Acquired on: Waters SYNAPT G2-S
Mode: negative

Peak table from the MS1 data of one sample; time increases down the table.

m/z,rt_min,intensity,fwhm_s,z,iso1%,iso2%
500.269,6.49,1.1e3,6,-,-,-
239.091,6.49,5.2e2,5,-,-,-
154.948,6.49,4.9e2,9,-,-,-
292.926,6.51,4.1e2,21,-,-,-
597.242,6.51,4.1e2,7,-,-,-
642.225,6.52,1.3e3,5,1,35,16
534.250,6.52,9.7e2,6,-,-,-
920.187,6.52,9.1e2,4,-,-,-
732.195,6.52,9.0e2,8,-,-,-
602.235,6.52,4.8e2,10,-,-,-
209.081,6.52,4.5e2,6,-,-,-
800.178,6.52,3.9e2,7,-,-,-
676.331,6.52,3.7e2,5,-,-,-
738.210,6.52,3.7e2,7,-,-,-
868.165,6.52,3.7e2,7,-,-,-
513.430,6.52,3.4e2,7,-,-,-
784.214,6.54,3.7e3,5,1,42,16
1047.521,6.54,3.5e3,5,1,47,31
570.225,6.54,1.9e3,4,-,-,-
852.200,6.54,1.7e3,6,1,34,-
596.222,6.54,1.5e3,4,-,-,-
572.224,6.54,1.0e3,5,1,17,-
710.212,6.54,8.8e2,6,1,37,-
664.207,6.54,8.5e2,4,1,52,-
624.280,6.54,7.0e2,6,1,60,-
1115.508,6.54,7.0e2,7,-,-,-
778.198,6.54,6.4e2,8,-,-,-
513.312,6.54,5.8e2,16,-,-,-
638.210,6.54,5.3e2,5,-,-,-
706.200,6.54,5.3e2,7,-,-,-
680.179,6.54,5.1e2,7,-,-,-
988.175,6.54,4.3e2,4,-,-,-
1183.495,6.54,3.8e2,7,-,-,-
1185.506,6.54,3.5e2,4,-,-,-
542.243,6.56,1.1e3,3,-,-,-
583.257,6.56,7.0e2,7,1,52,-
846.181,6.56,6.2e2,7,-,-,-
630.328,6.56,3.8e2,3,-,-,-
157.012,6.56,3.7e2,21,-,-,-
379.123,6.56,3.5e2,44,-,-,-
